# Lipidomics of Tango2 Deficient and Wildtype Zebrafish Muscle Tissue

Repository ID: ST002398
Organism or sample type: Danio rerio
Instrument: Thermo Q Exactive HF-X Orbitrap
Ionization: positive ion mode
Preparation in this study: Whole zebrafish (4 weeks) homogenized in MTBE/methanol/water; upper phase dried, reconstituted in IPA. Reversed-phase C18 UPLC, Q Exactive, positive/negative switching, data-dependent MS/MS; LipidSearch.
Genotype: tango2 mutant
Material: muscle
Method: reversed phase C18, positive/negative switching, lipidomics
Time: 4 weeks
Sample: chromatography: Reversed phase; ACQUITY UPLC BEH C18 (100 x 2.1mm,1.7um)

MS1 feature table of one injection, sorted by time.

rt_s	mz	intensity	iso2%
742	278.2844	5.0e6	-
742	340.3575	4.7e6	-
742	296.2949	4.2e6	-
742	905.6078	4.2e6	-
742	970.7240	4.0e6	-
742	638.6075	3.6e6	-
742	643.6213	3.2e6	-
743	596.5982	5.1e7	-
743	250.2531	3.6e7	-
743	578.5875	3.3e7	-
743	608.5980	2.3e7	-
743	310.3105	2.3e7	-
743	630.5804	2.0e7	-
743	572.5769	1.9e7	-
743	614.6075	1.8e7	-
743	361.2739	1.1e7	-
743	848.7343	8.6e6	-
743	811.6688	7.2e6	-
743	541.4259	6.2e6	-
743	309.3266	5.6e6	-
743	675.5896	5.4e6	-
743	560.5768	4.8e6	-
743	618.5804	4.0e6	-
743	915.6491	4.0e6	-
743	652.5882	3.1e6	-
745	593.5985	5.3e7	9
745	567.4415	3.7e7	-
745	910.6930	3.4e7	-
745	649.5736	2.9e7	-
745	844.6525	2.6e7	-
745	908.7077	4.9e6	-
746	640.6251	2.8e7	12
746	622.6141	2.4e7	-
746	822.7192	1.8e7	-
746	727.5673	1.2e7	-
746	826.6340	8.5e6	-
746	996.7427	7.3e6	58
746	650.6431	7.3e6	-
746	806.6885	6.6e6	-
746	311.2947	5.8e6	-
746	893.7245	5.4e6	-
746	928.7606	5.2e6	-
746	944.7681	3.7e6	-
746	646.6354	3.1e6	-
746	759.7577	2.9e6	-
746	741.7480	2.7e6	-
746	283.2633	2.7e6	-
747	823.6673	4.3e7	-
747	796.6694	4.1e7	-
747	776.6530	3.1e7	-
747	807.6933	2.3e7	14
747	665.5982	2.2e7	-
747	634.6137	1.5e7	-
747	947.9127	1.3e7	-
747	657.5815	1.0e7	-
747	713.5700	7.8e6	-
747	783.6748	7.7e6	-
747	570.4609	6.2e6	-
747	1025.9347	3.9e6	-
749	967.8810	4.0e7	27
749	384.3261	9.9e6	-
749	877.7296	9.2e6	-
749	884.7356	9.0e6	-
749	853.6427	5.5e6	-
749	949.8700	3.7e6	-
750	661.5771	5.5e7	-
750	916.7039	1.7e7	-
750	910.7502	1.5e7	-
750	906.6944	8.3e6	-
750	624.6284	6.8e6	-
750	732.6163	6.5e6	-
750	906.2594	5.3e6	-
750	907.2598	5.0e6	-
750	429.3729	4.8e6	-
750	267.2109	4.3e6	-
750	243.2878	2.7e6	-
750	649.5190	2.7e6	-
751	881.6065	5.0e7	24
751	1022.7580	3.6e7	24
751	631.5653	1.4e7	-
751	666.6025	1.3e7	-
751	829.7167	1.1e7	-
751	606.6172	5.2e6	-
751	901.7009	4.8e6	-
751	850.6633	4.7e6	-
753	907.6220	5.4e7	24
753	591.4413	5.2e7	-
753	758.6065	2.4e7	-
753	942.7170	1.6e7	-
753	367.3210	1.2e7	-
753	647.4594	1.0e7	-
753	689.7176	9.1e6	-
753	927.7161	5.4e6	-
753	934.7550	5.2e6	-
753	929.7462	4.0e6	-
753	617.5849	3.7e6	-
754	339.2896	3.5e7	-
754	579.5353	3.0e7	10
754	640.5879	2.6e7	-
754	847.7279	1.8e7	15
754	313.2738	1.4e7	-
754	893.6808	1.1e7	-
754	921.7135	1.1e7	-
754	796.6444	9.4e6	-
754	1740.3853	8.8e6	-
754	439.3785	8.8e6	-
754	732.5909	5.0e6	-
754	1000.7637	3.2e6	-
754	1574.4300	3.1e6	-
755	341.3052	4.3e7	-
755	780.6719	3.5e7	13
755	936.7093	3.0e7	23
755	610.6141	3.0e7	-
755	645.5434	2.5e7	-
755	592.6035	2.0e7	-
755	387.2895	1.4e7	-
755	636.6296	1.4e7	-
755	618.6187	1.2e7	-
755	798.6847	8.9e6	-
755	663.5899	8.6e6	-
755	619.5278	7.6e6	-
755	614.5726	6.2e6	-
755	1714.3680	4.0e6	-
755	629.5705	3.8e6	-
755	1439.9015	3.0e6	-
755	964.9116	2.8e6	-
757	894.6948	3.3e7	-
757	656.5842	6.5e6	-
757	760.6215	4.7e6	-
757	563.4101	3.9e6	-
757	809.5875	2.8e6	-
758	882.6989	4.2e7	-
758	866.6597	2.2e7	-
758	839.7061	1.8e7	-
758	879.6475	1.3e7	-
758	581.4573	1.1e7	-
758	857.6663	1.1e7	-
758	858.6639	1.0e7	-
758	996.7337	7.4e6	-
758	895.6235	7.3e6	-
758	579.4416	6.6e6	-
758	369.3368	5.3e6	-
758	854.7016	3.1e6	-
759	680.6559	4.3e7	13
759	860.7205	3.4e7	-
759	628.6027	1.7e7	-
759	1074.7902	1.5e7	28
759	866.7292	1.3e7	-
759	956.7390	1.2e7	-
759	793.6350	9.6e6	-
759	662.6453	8.6e6	-
759	674.6458	5.9e6	-
759	831.5925	5.4e6	-
761	804.7044	2.4e7	-
761	867.7325	2.4e7	-
761	784.6461	2.3e7	-
761	932.7115	1.2e7	-
761	515.4100	5.8e6	-
761	758.6341	4.8e6	-
761	593.5498	4.6e6	-
761	853.6311	3.6e6	-
761	899.6736	3.5e6	-
762	654.6395	4.2e7	33
762	670.6107	3.3e7	-
762	541.4257	2.2e7	-
762	768.6718	5.2e6	-
762	827.6164	4.5e6	-
762	311.2945	3.9e6	-
762	831.6493	3.6e6	-
762	805.6359	3.3e6	-
763	917.6642	4.8e7	19
763	612.6083	4.3e7	10
763	848.6775	4.2e7	-
763	822.6616	4.2e7	-
763	895.6824	4.2e7	-
763	828.6935	3.5e7	16
763	933.6389	2.6e7	24
763	619.4727	2.4e7	-
763	841.6334	2.3e7	-
763	946.7269	1.9e7	-
763	834.7017	1.7e7	-
763	617.4571	1.5e7	-
763	828.6496	1.4e7	-
763	857.6062	1.1e7	-
763	687.6292	1.1e7	-
763	797.6908	1.0e7	-
763	968.7353	8.6e6	-
763	600.6086	7.9e6	-
763	947.7759	7.1e6	-
763	778.6082	6.0e6	-
763	666.6397	5.5e6	-
763	921.7588	4.6e6	-
763	1516.2731	4.6e6	-
763	960.7665	4.3e6	-
763	762.6364	3.7e6	-
763	1499.2963	3.4e6	-
763	252.2687	2.9e6	-
763	616.5026	2.8e6	-
765	883.6223	4.3e7	21
765	821.7081	3.0e7	12
765	808.6458	1.9e7	-
765	866.7046	6.9e6	-
765	903.7170	5.8e6	-
765	539.4101	5.7e6	-
765	954.7496	3.3e6	-
765	771.7950	3.0e6	-
766	962.7247	2.7e7	25
766	912.7653	2.4e7	-
766	886.7513	1.4e7	-
766	772.6489	6.8e6	-
766	746.6864	3.4e6	-
766	1351.3750	3.1e6	-
766	1489.2583	3.1e6	-
766	236.2375	3.0e6	-
767	622.6138	3.1e7	-
767	586.5926	2.7e7	-
767	820.7040	2.7e7	-
767	920.7106	2.5e7	-
767	628.6224	2.2e7	-
767	644.5957	2.1e7	-
767	948.7372	1.6e7	22
767	918.7207	1.3e7	-
767	661.6136	1.1e7	-
767	802.6338	1.1e7	-
767	658.6495	9.8e6	-
767	389.3051	7.3e6	-
767	574.5924	4.6e6	-
767	1473.2834	4.0e6	-
767	283.2826	2.9e6	-
769	900.7083	3.2e7	28
769	846.2935	1.6e7	74
769	760.6446	1.3e7	-
769	844.7278	7.3e6	-
769	734.6279	6.7e6	-
769	869.7228	5.9e6	-
769	334.1275	5.1e6	-
769	1202.3362	4.1e6	-
769	905.6646	4.0e6	-
769	587.4677	3.7e6	-
769	935.7296	3.4e6	-
769	619.5659	3.0e6	-
770	798.6597	2.6e7	-
770	855.7331	2.1e7	14
770	842.6344	1.4e7	-
770	1441.9187	1.3e7	-
770	819.7150	1.1e7	-
770	879.7438	1.1e7	-
770	936.7683	8.2e6	-
770	904.7613	8.2e6	-
770	683.6065	5.6e6	-
770	1458.9439	4.6e6	-
770	963.7854	4.2e6	-
771	834.6804	6.0e7	-
771	812.7016	5.4e7	-
771	877.6896	3.2e7	-
771	633.6380	1.9e7	-
771	930.7508	1.8e7	-
771	929.7347	1.8e7	-
771	853.6713	1.7e7	-
771	980.2764	9.6e6	97
771	972.7974	9.1e6	-
771	614.6237	7.7e6	-
771	815.6183	6.9e6	-
771	611.4673	6.5e6	-
771	970.7870	5.8e6	-
771	1000.7733	5.8e6	-
771	911.7317	4.3e6	-
771	226.1356	4.0e6	-
771	1205.3345	4.0e6	-
771	1133.3140	3.4e6	-
771	519.4202	3.0e6	-
773	944.7342	4.5e7	-
773	832.6796	3.8e7	-
773	819.6513	2.6e7	-
773	817.6536	2.1e7	-
773	974.7572	1.8e7	23
773	511.3995	1.4e7	-
773	607.5663	1.1e7	-
773	218.8311	6.9e6	-
773	972.7456	5.7e6	-
773	958.7870	5.6e6	-
773	777.6587	5.3e6	-
773	259.2058	3.9e6	-
773	659.5965	3.6e6	-
773	241.1951	3.1e6	-
774	675.5927	2.9e7	-
774	853.7248	1.6e7	-
774	943.6809	1.5e7	-
774	662.6446	8.6e6	-
774	922.7003	7.4e6	-
774	278.2843	6.6e6	-
774	407.3156	5.3e6	-
774	1575.4297	2.8e6	-
775	642.6174	1.8e7	-
775	712.6810	1.5e7	-
775	694.6714	1.2e7	-
775	880.7472	1.0e7	-
775	874.7394	7.6e6	-
775	643.4721	7.3e6	-
775	959.6545	6.4e6	-
777	867.6479	5.8e7	-
777	565.4255	4.6e7	-
777	581.4568	4.1e7	-
777	988.7389	4.1e7	30
777	650.6448	3.7e7	-
777	883.6221	2.6e7	-
777	946.7326	1.9e7	-
777	813.5702	1.2e7	-
777	893.7177	5.8e6	-
777	861.7410	5.4e6	-
777	213.1638	3.4e6	-
777	900.7625	2.9e6	-
777	803.6186	2.6e6	-
778	621.4874	4.9e7	-
778	668.6555	4.0e7	9
778	624.6294	3.1e7	-
778	606.6185	1.8e7	-
778	591.4413	1.7e7	-
778	919.7298	9.4e6	-
778	897.6401	6.7e6	-
778	362.3266	6.4e6	-
778	368.4254	6.0e6	-
778	537.3944	5.7e6	-
778	932.7321	4.3e6	-
778	801.8062	3.7e6	-
778	783.7941	3.4e6	-
779	644.6345	2.4e7	-
779	517.4255	2.3e7	-
779	927.7235	8.7e6	-
779	663.6459	4.9e6	-
779	962.7812	4.9e6	-
779	1203.3374	4.7e6	-
779	748.6455	4.6e6	-
779	835.7222	4.5e6	-
779	635.5967	4.3e6	-
779	1797.4865	2.6e6	-
781	559.4725	5.1e7	-
781	430.1310	2.1e7	-
781	829.6334	1.8e7	-
781	807.6500	1.8e7	-
781	881.6633	1.8e7	27
781	529.4255	1.2e7	-
781	808.7032	1.1e7	-
781	845.6067	8.3e6	-
781	827.6801	7.3e6	-
781	881.7535	5.1e6	-
781	1352.3738	4.0e6	-
781	1264.1929	3.2e6	-
781	834.7190	3.0e6	-
782	935.6531	5.0e7	30
782	786.6627	2.6e7	-
782	970.7493	2.1e7	24
782	652.6596	1.0e7	-
782	956.7687	8.3e6	-
782	634.6497	8.1e6	-
782	955.7501	6.6e6	-
782	906.7203	4.7e6	-
782	1425.3934	3.8e6	-
782	1465.9145	3.8e6	65
782	311.2945	2.9e6	-
784	795.6507	2.2e7	16
784	833.6663	2.0e7	-
784	817.6297	1.5e7	-
784	636.6291	1.3e7	-
784	600.6082	1.2e7	-
784	555.4411	1.2e7	-
784	947.7112	7.5e6	-
784	642.6386	7.1e6	-
784	871.6228	6.8e6	-
784	969.6951	6.7e6	-
784	1460.9607	6.6e6	-
784	658.6109	4.7e6	-
784	607.4726	4.1e6	-
784	1722.4679	2.7e6	-
785	544.4445	2.6e7	-
785	855.6479	1.8e7	24
785	1443.9329	1.7e7	-
785	563.4096	1.6e7	-
785	894.7217	7.8e6	-
785	833.6053	6.7e6	-
785	669.4873	6.7e6	-
785	1076.8053	5.8e6	-
785	937.7702	5.7e6	-
785	835.6069	3.8e6	-
785	1501.4121	3.5e6	-
786	1014.7554	5.7e7	30
786	924.7433	5.3e7	-
786	607.5657	1.2e7	-
786	633.5823	9.9e6	-
786	664.6603	8.5e6	-
786	731.7634	7.6e6	-
786	617.4572	7.5e6	-
786	685.6226	7.4e6	-
786	668.6170	7.4e6	-
786	860.7329	3.1e6	-
788	1102.8221	2.8e7	-
788	682.6732	1.4e7	19
788	853.6964	1.3e7	-
788	615.4990	1.1e7	-
788	665.6636	6.0e6	-
